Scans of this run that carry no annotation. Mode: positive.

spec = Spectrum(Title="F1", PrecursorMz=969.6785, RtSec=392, peaks={
    969.6656: 100,
    657.1583: 11,
    740.9757: 10,
    931.0681: 10,
    499.8003: 9,
    785.1317: 9,
    436.1447: 9,
    701.9520: 9,
    258.1647: 8,
    622.2081: 8
})

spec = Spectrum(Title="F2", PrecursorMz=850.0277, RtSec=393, peaks={
    807.9979: 100,
    809.0093: 20,
    563.9731: 14,
    675.9948: 11,
    299.9190: 8,
    247.9348: 7,
    523.9578: 7,
    256.9628: 7,
    236.9588: 6,
    244.9410: 5
})

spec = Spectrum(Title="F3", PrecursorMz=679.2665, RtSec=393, peaks={
    365.1362: 100,
    337.1030: 38,
    366.1453: 18,
    338.1071: 7,
    365.0815: 5,
    677.3282: 5,
    302.2473: 5,
    619.3843: 4,
    335.6764: 4,
    672.9355: 4
})

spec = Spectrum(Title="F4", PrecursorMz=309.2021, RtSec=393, peaks={
    309.2055: 100,
    264.8878: 6,
    167.0263: 4,
    111.0301: 4,
    307.1499: 4,
    136.9325: 4,
    249.0973: 4,
    138.0087: 3,
    294.0870: 3
})

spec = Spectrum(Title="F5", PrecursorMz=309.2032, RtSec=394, peaks={
    309.2060: 100,
    83.0862: 11,
    271.7662: 9,
    285.0717: 9,
    239.1088: 8,
    136.0095: 7,
    247.0497: 7,
    307.2634: 6,
    188.0274: 6,
    307.2186: 6
})

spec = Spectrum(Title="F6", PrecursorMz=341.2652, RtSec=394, peaks={
    341.2663: 100,
    163.0743: 93,
    105.0336: 55,
    339.1061: 36,
    170.9137: 7,
    137.0641: 7,
    240.2290: 7,
    279.2319: 6,
    164.0794: 6,
    215.0211: 6
})

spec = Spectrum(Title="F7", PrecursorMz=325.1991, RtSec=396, peaks={
    325.2009: 100,
    101.0602: 5,
    198.9641: 4,
    186.2247: 4,
    115.9398: 4,
    246.9796: 4,
    95.0946: 3,
    269.1393: 3,
    187.2223: 3,
    265.9391: 3
})

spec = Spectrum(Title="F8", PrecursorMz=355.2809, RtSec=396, peaks={
    355.2787: 100,
    331.2904: 17,
    338.3446: 11,
    303.2699: 8,
    111.0830: 8,
    111.0579: 8,
    353.1571: 7,
    313.3262: 7,
    353.3465: 7,
    125.0972: 7
})

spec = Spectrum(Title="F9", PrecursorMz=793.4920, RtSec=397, peaks={
    793.4918: 100,
    87.0435: 13,
    790.6092: 9,
    588.8519: 8,
    133.0887: 8,
    595.3174: 7,
    789.5220: 7,
    746.4999: 7,
    783.9655: 7,
    423.9697: 7
})

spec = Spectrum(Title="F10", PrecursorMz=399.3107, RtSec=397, peaks={
    399.3094: 100,
    311.2927: 15,
    139.0813: 11,
    199.0723: 9,
    337.1172: 9,
    98.9875: 9,
    384.2841: 9,
    341.1649: 8,
    247.2460: 8,
    150.0141: 7
})

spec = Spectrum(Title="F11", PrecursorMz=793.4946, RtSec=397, peaks={
    793.4947: 100,
    87.0445: 12,
    164.9271: 11,
    747.4847: 10,
    748.4921: 10,
    789.5328: 7,
    190.1227: 6,
    337.1107: 6,
    749.4968: 5,
    790.5439: 5
})

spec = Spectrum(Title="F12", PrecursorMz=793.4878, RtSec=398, peaks={
    793.4920: 100,
    747.4937: 12,
    87.0443: 5,
    748.5093: 5,
    789.5278: 4,
    448.2143: 4,
    537.1899: 4,
    416.8571: 4,
    481.8342: 3,
    631.4095: 3
})

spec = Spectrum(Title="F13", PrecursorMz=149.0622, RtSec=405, peaks={
    149.0592: 100,
    105.0341: 42,
    106.0400: 5
})

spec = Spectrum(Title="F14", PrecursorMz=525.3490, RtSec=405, peaks={
    525.3527: 100,
    522.5994: 37,
    337.1069: 15,
    85.1041: 9,
    164.9233: 9,
    467.0232: 8,
    117.0916: 8,
    481.3388: 7,
    107.9641: 7,
    256.1591: 7
})

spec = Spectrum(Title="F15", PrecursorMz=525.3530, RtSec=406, peaks={
    525.3477: 100,
    523.6057: 35,
    522.5986: 26,
    89.0624: 17,
    387.2721: 10,
    523.3230: 10,
    509.4013: 10,
    523.5389: 9,
    244.1635: 9,
    328.2046: 9
})

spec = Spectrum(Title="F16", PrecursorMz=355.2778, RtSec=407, peaks={
    355.2820: 100,
    331.3016: 21,
    117.0714: 9,
    313.2909: 6,
    243.9918: 5,
    131.0916: 5,
    282.2750: 5,
    314.3045: 5,
    333.2831: 5,
    331.2591: 5
})

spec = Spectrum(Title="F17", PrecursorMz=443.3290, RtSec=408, peaks={
    443.3341: 100,
    136.9349: 7,
    133.0893: 6,
    365.1307: 5,
    292.8482: 4,
    267.8851: 4,
    305.0249: 4,
    300.8601: 4,
    419.1810: 4,
    416.7947: 3
})

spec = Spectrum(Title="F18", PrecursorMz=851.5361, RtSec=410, peaks={
    808.0018: 100,
    851.5379: 43,
    809.0069: 11,
    805.5305: 11,
    543.9538: 8,
    847.5903: 8,
    299.9279: 7,
    675.9859: 7,
    523.9466: 7,
    366.1385: 7
})

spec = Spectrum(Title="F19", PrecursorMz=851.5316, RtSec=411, peaks={
    851.5375: 100,
    807.9967: 89,
    809.0079: 14,
    675.9741: 7,
    807.9324: 7,
    805.5232: 6,
    319.9366: 6,
    266.9256: 5,
    524.9512: 5,
    655.9746: 5
})

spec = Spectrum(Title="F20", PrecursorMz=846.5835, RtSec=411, peaks={
    807.9971: 100,
    846.5715: 17,
    675.9672: 13,
    805.5175: 11,
    808.9824: 10,
    173.9907: 8,
    460.9951: 8,
    807.7482: 7,
    337.1097: 7,
    693.9984: 6
})

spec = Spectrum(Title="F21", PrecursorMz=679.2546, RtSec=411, peaks={
    365.1359: 100,
    337.1064: 46,
    366.1458: 22,
    338.1109: 8,
    677.4078: 8,
    337.0507: 7,
    367.1437: 5,
    597.9758: 5,
    585.3657: 4,
    316.0883: 4
})

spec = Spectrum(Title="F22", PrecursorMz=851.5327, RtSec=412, peaks={
    851.5341: 100,
    807.9984: 94,
    809.0135: 12,
    805.5283: 11,
    675.9839: 7,
    227.9273: 6,
    747.4771: 5,
    847.5722: 5,
    655.9656: 5,
    682.5309: 5
})

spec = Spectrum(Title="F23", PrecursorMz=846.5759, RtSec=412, peaks={
    808.0027: 100,
    846.5719: 16,
    87.0436: 15,
    808.9952: 15,
    563.9675: 15,
    675.9563: 13,
    231.9102: 11,
    655.9716: 8,
    805.5244: 7,
    481.0145: 7
})

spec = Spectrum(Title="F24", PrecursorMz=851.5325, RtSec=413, peaks={
    808.0001: 100,
    851.5372: 99,
    809.0124: 17,
    675.9892: 10,
    523.9533: 9,
    805.5246: 8,
    236.9564: 8,
    548.0281: 6,
    848.5869: 6,
    563.9678: 6
})

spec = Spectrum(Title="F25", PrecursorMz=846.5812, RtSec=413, peaks={
    808.0059: 100,
    846.5757: 32,
    87.0436: 14,
    635.9550: 13,
    809.0156: 11,
    807.9419: 10,
    319.9368: 9,
    543.9567: 8,
    655.9658: 6,
    363.9318: 6
})

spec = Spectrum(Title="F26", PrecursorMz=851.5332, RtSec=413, peaks={
    807.9976: 100,
    851.5338: 94,
    809.0047: 24,
    563.9641: 10,
    810.0276: 7,
    671.7454: 6,
    523.9739: 6,
    299.2595: 5,
    675.9863: 5,
    246.9318: 5
})

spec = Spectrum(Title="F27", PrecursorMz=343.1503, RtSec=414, peaks={
    163.0758: 100,
    105.0351: 40,
    164.0804: 9,
    318.9070: 9,
    316.9906: 8,
    305.8107: 8,
    332.0913: 7,
    341.0550: 7,
    315.1307: 7,
    341.2332: 6
})

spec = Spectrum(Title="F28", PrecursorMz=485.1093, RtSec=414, peaks={
    485.1115: 100,
    299.0532: 15,
    301.0623: 10,
    226.0516: 9,
    169.0230: 6,
    300.0593: 6,
    164.9256: 6,
    167.0393: 6,
    331.8849: 6,
    142.9488: 5
})

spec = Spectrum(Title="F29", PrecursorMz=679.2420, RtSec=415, peaks={
    365.1343: 100,
    337.1047: 74,
    366.1408: 27,
    338.1083: 17,
    677.4399: 11,
    677.3951: 7,
    677.4996: 6,
    339.1102: 4,
    641.1660: 4,
    142.9474: 4
})

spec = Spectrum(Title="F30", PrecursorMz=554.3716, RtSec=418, peaks={
    554.3710: 100,
    186.1229: 14,
    242.2703: 11,
    271.7247: 11,
    337.1082: 10,
    219.0643: 10,
    540.4926: 10,
    215.1457: 9,
    308.7622: 9,
    81.0311: 9
})

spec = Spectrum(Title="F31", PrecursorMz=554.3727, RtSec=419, peaks={
    554.3754: 100,
    337.1046: 27,
    117.0910: 19,
    215.1477: 14,
    262.9016: 8,
    338.1087: 8,
    256.9828: 7,
    239.0788: 6,
    365.1480: 6,
    175.1338: 6
})

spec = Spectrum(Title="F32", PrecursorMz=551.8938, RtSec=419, peaks={
    337.1024: 100,
    117.0894: 77,
    186.1208: 77,
    298.3546: 44,
    551.8895: 31,
    233.1773: 30,
    142.9468: 28,
    355.9402: 27,
    173.9827: 24,
    437.0175: 23
})

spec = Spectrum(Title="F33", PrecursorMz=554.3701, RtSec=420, peaks={
    554.3716: 100,
    337.1046: 12,
    142.9475: 6,
    117.0933: 5,
    175.1359: 5,
    527.6933: 5,
    457.2183: 4,
    215.1247: 4,
    242.2854: 4,
    333.1917: 4
})

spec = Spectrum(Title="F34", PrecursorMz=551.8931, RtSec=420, peaks={
    537.0087: 100,
    117.0913: 57,
    291.2144: 55,
    337.1046: 55,
    469.0478: 48,
    348.9930: 34,
    277.2209: 32,
    149.0522: 31,
    302.2115: 30,
    186.1259: 29
})

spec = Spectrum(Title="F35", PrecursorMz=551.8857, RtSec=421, peaks={
    117.0925: 100,
    337.1114: 83,
    528.9957: 51,
    458.7777: 47,
    536.9904: 44,
    87.0402: 43,
    341.1680: 43,
    233.1758: 40,
    133.9647: 39,
    480.7616: 39
})

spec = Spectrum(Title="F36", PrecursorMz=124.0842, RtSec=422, peaks={
    124.0855: 100,
    84.0446: 4
})

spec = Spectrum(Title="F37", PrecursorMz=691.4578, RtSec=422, peaks={
    691.4592: 100,
    657.7864: 9,
    337.1061: 8,
    310.8438: 8,
    337.0724: 8,
    338.1079: 8,
    231.0042: 7,
    340.1078: 7,
    378.2705: 7,
    459.9337: 7
})

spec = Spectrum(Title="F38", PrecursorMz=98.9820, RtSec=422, peaks={
    98.9842: 100,
    97.0121: 7,
    80.9746: 6
})

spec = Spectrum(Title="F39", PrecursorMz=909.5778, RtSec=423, peaks={
    909.5801: 100,
    864.5676: 10,
    341.1858: 6,
    906.0700: 6,
    863.5717: 6,
    905.6236: 6,
    328.8466: 5,
    531.3234: 5,
    906.6108: 5,
    597.0512: 5
})

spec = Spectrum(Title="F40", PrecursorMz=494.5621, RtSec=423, peaks={
    418.3247: 100,
    195.9830: 97,
    264.9191: 97,
    492.8910: 85,
    420.7880: 82,
    271.0692: 71,
    260.9681: 68,
    245.1562: 65,
    303.0396: 62,
    414.1748: 62
})

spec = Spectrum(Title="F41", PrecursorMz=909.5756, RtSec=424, peaks={
    909.5724: 100,
    863.5618: 8,
    365.1346: 5,
    278.8761: 5,
    438.7907: 4,
    906.6499: 3,
    564.8464: 3,
    206.1167: 3,
    568.8243: 3,
    691.5433: 3
})

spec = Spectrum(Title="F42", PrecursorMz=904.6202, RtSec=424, peaks={
    87.0424: 100,
    904.6311: 67,
    863.5698: 40,
    276.9251: 31,
    291.1887: 28,
    864.5717: 25,
    117.0525: 25,
    395.0748: 23,
    863.3988: 22,
    546.0615: 21
})

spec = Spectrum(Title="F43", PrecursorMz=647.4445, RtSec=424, peaks={
    337.1041: 100,
    338.1035: 12,
    372.0142: 4,
    109.9557: 4
})

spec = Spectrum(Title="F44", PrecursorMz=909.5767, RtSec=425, peaks={
    909.5795: 100,
    863.5563: 8,
    864.5689: 5,
    906.6266: 4,
    589.2357: 4,
    905.7052: 4,
    306.8935: 4,
    749.5015: 4,
    88.0473: 4,
    865.5758: 4
})

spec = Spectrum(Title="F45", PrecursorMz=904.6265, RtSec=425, peaks={
    87.0428: 100,
    88.0440: 44,
    863.5323: 27,
    205.0543: 26,
    711.3480: 26,
    319.2047: 24,
    325.0846: 24,
    512.9069: 23,
    425.2378: 22,
    647.3714: 21
})

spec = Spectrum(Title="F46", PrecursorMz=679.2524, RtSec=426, peaks={
    365.1362: 100,
    337.1034: 39,
    366.1413: 14,
    338.1036: 7,
    365.0742: 5,
    677.4101: 5,
    367.1586: 4,
    365.0386: 4,
    312.9129: 3,
    661.0304: 3
})

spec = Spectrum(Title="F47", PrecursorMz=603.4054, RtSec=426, peaks={
    603.4036: 100,
    383.2130: 14,
    518.9315: 9,
    135.1165: 9,
    192.9583: 9,
    222.8886: 8,
    379.1409: 8,
    542.9116: 8,
    581.9235: 8,
    599.8889: 8
})

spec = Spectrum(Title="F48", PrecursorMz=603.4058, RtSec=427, peaks={
    603.4075: 100,
    601.4842: 8,
    209.0561: 8,
    329.9373: 8,
    295.0265: 8,
    549.4245: 7,
    197.0130: 6,
    599.4438: 6,
    301.0769: 6,
    341.0851: 6
})

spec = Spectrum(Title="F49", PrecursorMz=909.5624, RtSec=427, peaks={
    909.5734: 100,
    863.5646: 21,
    344.9745: 9,
    260.9207: 7,
    434.7631: 7,
    544.7251: 7,
    872.5237: 7,
    337.1060: 6,
    355.1204: 6,
    870.6448: 6
})

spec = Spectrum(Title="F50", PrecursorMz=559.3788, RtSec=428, peaks={
    559.3815: 100,
    142.9473: 10,
    493.2761: 9,
    276.9962: 9,
    242.2829: 9,
    152.9772: 8,
    89.0647: 8,
    556.4229: 7,
    240.1017: 7,
    362.9650: 7
})

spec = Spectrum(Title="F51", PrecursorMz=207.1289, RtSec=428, peaks={
    165.1128: 100,
    124.0858: 61,
    148.0896: 60,
    166.0953: 54,
    125.0481: 18,
    84.0631: 14,
    83.0566: 12,
    121.0864: 12,
    105.0316: 11,
    167.1018: 10
})

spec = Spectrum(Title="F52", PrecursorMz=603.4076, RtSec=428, peaks={
    603.4033: 100,
    334.9258: 12,
    484.8214: 10,
    222.8879: 10,
    263.9263: 9,
    569.4191: 9,
    499.0195: 8,
    317.2309: 8,
    373.1704: 7,
    480.9876: 7
})

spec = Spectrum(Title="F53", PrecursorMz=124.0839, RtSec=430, peaks={
    124.0865: 100,
    124.0360: 28,
    123.0912: 20
})

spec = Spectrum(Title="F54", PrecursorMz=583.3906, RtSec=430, peaks={
    583.3949: 100,
    337.1115: 12,
    186.1209: 8,
    302.7156: 7,
    186.9095: 5,
    85.1031: 5,
    580.4290: 4,
    580.8891: 4,
    161.0073: 4,
    229.0508: 4
})

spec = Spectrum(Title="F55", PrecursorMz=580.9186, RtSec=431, peaks={
    580.9236: 100,
    117.0945: 77,
    365.1407: 75,
    541.8461: 63,
    186.1226: 60,
    215.1487: 58,
    175.1320: 57,
    131.0656: 52,
    578.3807: 51,
    77.0609: 43
})

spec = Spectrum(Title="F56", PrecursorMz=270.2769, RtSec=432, peaks={
    270.2783: 100,
    228.2346: 20,
    230.1424: 10,
    85.0993: 7,
    202.9831: 6,
    102.0762: 6,
    153.1260: 5,
    214.2181: 5,
    145.1427: 5,
    223.1741: 5
})

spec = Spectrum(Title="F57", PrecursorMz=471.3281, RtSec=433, peaks={
    471.3312: 100,
    469.3086: 16,
    419.2316: 13,
    307.1084: 10,
    251.0476: 10,
    469.6788: 6,
    316.8223: 5,
    137.1341: 5,
    250.8305: 5,
    153.1336: 5
})

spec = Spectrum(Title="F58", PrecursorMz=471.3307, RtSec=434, peaks={
    471.3281: 100,
    307.1052: 17,
    251.0481: 15,
    363.1803: 13,
    419.2331: 12,
    469.4434: 7,
    335.1668: 6,
    193.0204: 4,
    87.0433: 4,
    269.0580: 4
})

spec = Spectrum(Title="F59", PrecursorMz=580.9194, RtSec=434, peaks={
    117.0865: 100,
    121.0311: 54,
    186.1212: 34,
    215.1505: 33,
    338.1009: 33,
    115.0737: 32,
    344.8202: 32,
    273.1779: 30,
    389.7917: 30,
    87.0436: 28
})

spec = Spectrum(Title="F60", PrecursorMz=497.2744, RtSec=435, peaks={
    494.5652: 100,
    495.5738: 60,
    497.2758: 23,
    495.3023: 11,
    441.2109: 6,
    230.8935: 5,
    494.4913: 5,
    304.2712: 4,
    283.1690: 4,
    495.4131: 4
})

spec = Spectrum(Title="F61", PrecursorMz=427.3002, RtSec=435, peaks={
    427.3040: 100,
    333.0817: 7,
    347.3272: 5,
    422.9270: 4,
    194.9764: 4,
    373.8224: 4,
    425.0938: 4,
    411.2654: 4,
    160.0729: 4,
    324.0155: 4
})

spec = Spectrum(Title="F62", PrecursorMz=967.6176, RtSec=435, peaks={
    967.6178: 100,
    963.6465: 12,
    87.0464: 9,
    921.6206: 7,
    964.6700: 6,
    429.2422: 5,
    866.1404: 5,
    383.1561: 5,
    471.3480: 4,
    922.6132: 4
})

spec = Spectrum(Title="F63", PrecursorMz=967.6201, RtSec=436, peaks={
    967.6221: 100,
    921.6265: 13,
    963.6758: 6,
    337.1083: 6,
    964.6833: 4,
    867.5969: 4,
    949.0054: 4,
    923.4422: 4,
    355.2408: 3,
    413.2901: 3
})

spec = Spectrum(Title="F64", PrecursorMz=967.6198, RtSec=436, peaks={
    967.6194: 100,
    921.6082: 8,
    963.6843: 6,
    922.6288: 5,
    279.7312: 4,
    338.1174: 4,
    175.1354: 4,
    426.3526: 4,
    466.9116: 3,
    654.9394: 3
})

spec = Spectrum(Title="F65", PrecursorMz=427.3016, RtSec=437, peaks={
    427.3009: 100,
    425.2863: 21,
    365.1470: 6,
    403.0588: 4,
    189.0142: 4,
    385.1295: 3,
    142.9488: 3,
    164.9250: 3,
    233.0765: 3,
    407.3963: 3
})

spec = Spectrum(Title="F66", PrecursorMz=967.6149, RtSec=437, peaks={
    967.6152: 100,
    963.6478: 9,
    964.6677: 8,
    87.0454: 6,
    921.6157: 6,
    320.8205: 3,
    631.3982: 3,
    533.0313: 3,
    562.8374: 3,
    613.6447: 3
})

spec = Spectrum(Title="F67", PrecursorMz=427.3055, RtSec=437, peaks={
    427.3036: 100,
    425.2832: 25,
    425.3629: 8,
    425.2328: 6,
    198.0077: 6,
    287.8493: 5,
    387.2721: 5,
    256.3150: 4,
    284.0744: 4,
    327.1584: 4
})

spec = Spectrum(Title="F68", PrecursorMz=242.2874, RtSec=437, peaks={
    242.2842: 100,
    85.1008: 11,
    142.9444: 4,
    236.8793: 3,
    97.0773: 2,
    195.0967: 2
})

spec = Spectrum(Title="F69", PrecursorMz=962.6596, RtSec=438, peaks={
    962.6622: 100,
    87.0424: 54,
    921.6026: 36,
    203.1291: 21,
    365.1217: 21,
    357.1894: 17,
    416.7464: 16,
    418.7984: 15,
    133.0836: 14,
    607.4078: 14
})

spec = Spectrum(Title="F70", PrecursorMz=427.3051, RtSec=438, peaks={
    427.3022: 100,
    425.2870: 16,
    412.6842: 7,
    243.9592: 6,
    337.3390: 6,
    296.0707: 6,
    409.3378: 5,
    267.0354: 5,
    151.0752: 4,
    208.1156: 4
})

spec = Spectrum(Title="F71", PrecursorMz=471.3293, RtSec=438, peaks={
    471.3319: 100,
    251.0482: 41,
    307.1083: 12,
    363.1408: 8,
    193.0119: 5,
    469.4525: 5,
    337.1095: 5,
    427.6856: 5,
    106.9674: 5,
    454.4038: 5
})

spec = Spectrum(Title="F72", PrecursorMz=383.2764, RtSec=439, peaks={
    383.2749: 100,
    381.3340: 9,
    381.1284: 8,
    321.3224: 8,
    284.8898: 7,
    148.9837: 7,
    99.1224: 6,
    272.9650: 6,
    271.2077: 5,
    165.1243: 5
})

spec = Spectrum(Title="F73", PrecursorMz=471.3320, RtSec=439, peaks={
    471.3323: 100,
    251.0446: 22,
    307.1113: 20,
    363.1726: 19,
    87.0437: 9,
    419.2371: 8,
    362.1561: 5,
    468.5276: 4,
    405.3976: 4,
    99.1155: 4
})

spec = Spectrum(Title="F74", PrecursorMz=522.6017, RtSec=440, peaks={
    522.5955: 100,
    520.5610: 6,
    190.9715: 5,
    149.0982: 4,
    520.5939: 4,
    113.1301: 4,
    270.9786: 4,
    474.9928: 3,
    478.3367: 3,
    213.2423: 3
})

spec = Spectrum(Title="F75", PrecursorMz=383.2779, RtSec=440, peaks={
    383.2752: 100,
    358.2339: 8,
    295.0449: 7,
    277.2418: 6,
    367.3305: 6,
    156.9866: 6,
    353.1763: 6,
    265.8400: 5,
    320.8060: 5,
    365.3077: 5
})

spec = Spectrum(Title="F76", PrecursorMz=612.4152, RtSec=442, peaks={
    612.4141: 100,
    186.1208: 11,
    117.0884: 10,
    215.1098: 9,
    562.4716: 8,
    604.4658: 8,
    213.0757: 7,
    115.0773: 7,
    358.2948: 6,
    609.9276: 6
})

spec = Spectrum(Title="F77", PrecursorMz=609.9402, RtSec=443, peaks={
    609.9359: 100,
    117.0825: 60,
    337.1040: 60,
    226.9516: 58,
    175.1298: 54,
    493.3026: 49,
    543.3739: 49,
    320.2385: 47,
    384.3090: 47,
    560.9691: 47
})

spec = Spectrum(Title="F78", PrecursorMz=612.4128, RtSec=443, peaks={
    612.4144: 100,
    117.0904: 8,
    610.4300: 7,
    601.4207: 4,
    337.1076: 4,
    256.1505: 3,
    215.1443: 2,
    355.8486: 2,
    435.9092: 2,
    118.0968: 2
})

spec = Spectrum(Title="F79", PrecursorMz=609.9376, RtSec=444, peaks={
    186.1237: 100,
    117.0916: 70,
    215.1464: 62,
    337.1061: 59,
    609.9442: 53,
    273.6949: 50,
    393.3091: 41,
    255.1624: 39,
    591.4487: 36,
    175.1323: 35
})

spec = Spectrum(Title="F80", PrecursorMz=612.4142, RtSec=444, peaks={
    612.4180: 100,
    117.0932: 8,
    609.9437: 7,
    215.1452: 5,
    244.1657: 4,
    610.4349: 4,
    233.1723: 3,
    524.8253: 3,
    157.1058: 3,
    186.1249: 3
})

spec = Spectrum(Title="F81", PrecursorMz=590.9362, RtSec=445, peaks={
    117.0906: 100,
    233.1750: 40,
    175.1324: 35,
    176.1345: 15,
    118.0916: 14,
    442.3402: 11,
    204.1548: 11,
    234.1778: 11,
    309.3330: 11,
    337.0998: 8
})

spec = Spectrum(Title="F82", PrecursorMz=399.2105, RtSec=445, peaks={
    399.2124: 100,
    142.9500: 11,
    320.1723: 8,
    270.0775: 7,
    214.2527: 6,
    290.0903: 5,
    326.0322: 5,
    236.1727: 5,
    244.0717: 5,
    109.1028: 5
})

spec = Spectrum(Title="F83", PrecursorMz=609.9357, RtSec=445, peaks={
    117.0896: 100,
    175.1331: 44,
    186.1181: 37,
    81.0310: 28,
    176.1381: 28,
    264.1833: 25,
    215.1399: 23,
    215.1221: 20,
    293.0351: 18,
    407.8369: 18
})

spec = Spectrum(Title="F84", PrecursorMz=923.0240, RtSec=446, peaks={
    923.0132: 100,
    789.9910: 55,
    677.9744: 46,
    565.9600: 21,
    247.9332: 20,
    321.9301: 13,
    319.9323: 11,
    790.9894: 10,
    433.9441: 9,
    545.9538: 7
})

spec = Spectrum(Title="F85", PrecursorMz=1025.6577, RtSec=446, peaks={
    1025.6648: 100,
    337.1045: 10,
    87.0413: 8,
    1021.6979: 8,
    365.1306: 6,
    589.3548: 6,
    337.2272: 6,
    201.0022: 5,
    749.4485: 5,
    923.2998: 5
})

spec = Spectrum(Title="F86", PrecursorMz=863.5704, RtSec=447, peaks={
    863.5651: 100,
    164.9236: 14,
    175.1375: 11,
    817.5666: 11,
    442.7765: 7,
    541.0416: 7,
    615.6611: 7,
    804.0558: 7,
    825.0240: 7,
    472.9821: 7
})

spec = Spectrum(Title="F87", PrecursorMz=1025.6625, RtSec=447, peaks={
    1025.6630: 100,
    1021.7044: 7,
    1022.7208: 6,
    1021.5964: 6,
    1020.7061: 5,
    315.1677: 5,
    1021.4913: 5,
    980.6838: 5,
    979.6462: 4,
    203.0876: 4
})

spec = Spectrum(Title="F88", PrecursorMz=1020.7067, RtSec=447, peaks={
    87.0421: 100,
    1020.6979: 67,
    979.6641: 35,
    811.3604: 29,
    261.1745: 24,
    314.9858: 23,
    511.3672: 23,
    88.0442: 22,
    149.0602: 21,
    663.0173: 21
})

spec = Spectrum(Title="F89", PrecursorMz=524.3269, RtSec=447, peaks={
    522.5981: 100,
    524.3289: 38,
    164.9314: 6,
    175.1265: 4,
    89.0576: 4,
    289.0324: 4,
    504.8185: 4,
    522.4329: 3,
    135.0039: 3,
    411.3056: 3
})

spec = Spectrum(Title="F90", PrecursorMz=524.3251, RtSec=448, peaks={
    522.5967: 100,
    524.3263: 35,
    87.0437: 6,
    522.6607: 5,
    522.5062: 5,
    200.1205: 4,
    203.1288: 4,
    407.0258: 4,
    483.1120: 4,
    462.8025: 4
})

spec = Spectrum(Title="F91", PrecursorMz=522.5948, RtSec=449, peaks={
    522.5981: 100,
    270.3118: 4,
    251.1351: 3,
    140.0421: 3,
    459.2120: 3,
    473.4551: 2,
    85.0984: 2,
    149.1290: 2,
    200.1163: 2,
    164.9238: 2
})

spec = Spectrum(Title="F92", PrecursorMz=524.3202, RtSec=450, peaks={
    522.5947: 100,
    87.0448: 5,
    521.3217: 5,
    270.3119: 4,
    79.9850: 4,
    501.3310: 4,
    520.5809: 4,
    260.8826: 3,
    522.3987: 3
})

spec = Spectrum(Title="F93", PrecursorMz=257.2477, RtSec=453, peaks={
    257.2498: 100,
    85.1022: 15,
    103.0664: 14,
    130.0605: 14,
    89.0543: 11,
    131.0906: 10,
    135.1169: 10,
    187.1723: 9,
    97.1023: 9,
    164.9283: 9
})

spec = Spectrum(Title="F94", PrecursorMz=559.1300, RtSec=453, peaks={
    559.1287: 100,
    373.0888: 22,
    225.0665: 22,
    357.0699: 20,
    337.1016: 19,
    223.0627: 19,
    301.0559: 16,
    226.0402: 15,
    299.0634: 13,
    299.0817: 13
})

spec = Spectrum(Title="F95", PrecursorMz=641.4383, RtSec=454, peaks={
    641.4404: 100,
    639.4541: 13,
    117.0920: 12,
    337.1071: 12,
    447.2900: 11,
    365.1422: 11,
    157.1013: 8,
    506.2271: 8,
    350.9413: 8,
    102.1257: 7
})

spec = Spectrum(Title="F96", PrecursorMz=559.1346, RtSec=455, peaks={
    164.9266: 100,
    311.2858: 72,
    357.0648: 67,
    556.5247: 67,
    301.9303: 65,
    557.3824: 65,
    337.0949: 63,
    229.0196: 61,
    342.3681: 59,
    537.8196: 59
})

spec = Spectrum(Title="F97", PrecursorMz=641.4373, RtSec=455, peaks={
    641.4327: 100,
    631.4448: 9,
    639.4625: 8,
    365.1317: 7,
    117.0901: 6,
    638.9415: 6,
    638.9033: 5,
    259.0919: 4,
    235.1573: 4,
    337.1006: 4
})

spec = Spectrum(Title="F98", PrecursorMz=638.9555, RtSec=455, peaks={
    638.9628: 100,
    244.1664: 85,
    337.1101: 83,
    175.1347: 78,
    157.1237: 68,
    274.8494: 58,
    291.2136: 58,
    117.0939: 55,
    155.0992: 53,
    283.2524: 53
})

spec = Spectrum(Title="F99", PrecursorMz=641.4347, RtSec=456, peaks={
    641.4360: 100,
    117.0903: 10,
    215.1447: 7,
    175.1324: 6,
    337.1077: 6,
    639.5983: 5,
    118.0990: 4,
    631.4453: 3,
    101.0985: 3,
    281.2554: 3
})

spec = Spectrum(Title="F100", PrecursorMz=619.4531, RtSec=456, peaks={
    117.0913: 100,
    175.1332: 68,
    233.1733: 46,
    146.1111: 30,
    349.2563: 18,
    176.1298: 16,
    117.0734: 14,
    204.1555: 13,
    257.7553: 13,
    616.2296: 12
})

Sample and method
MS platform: maXis
Run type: blank
Project: Danone fermentation study
Keywords: fecal, fermentation, fermented foods
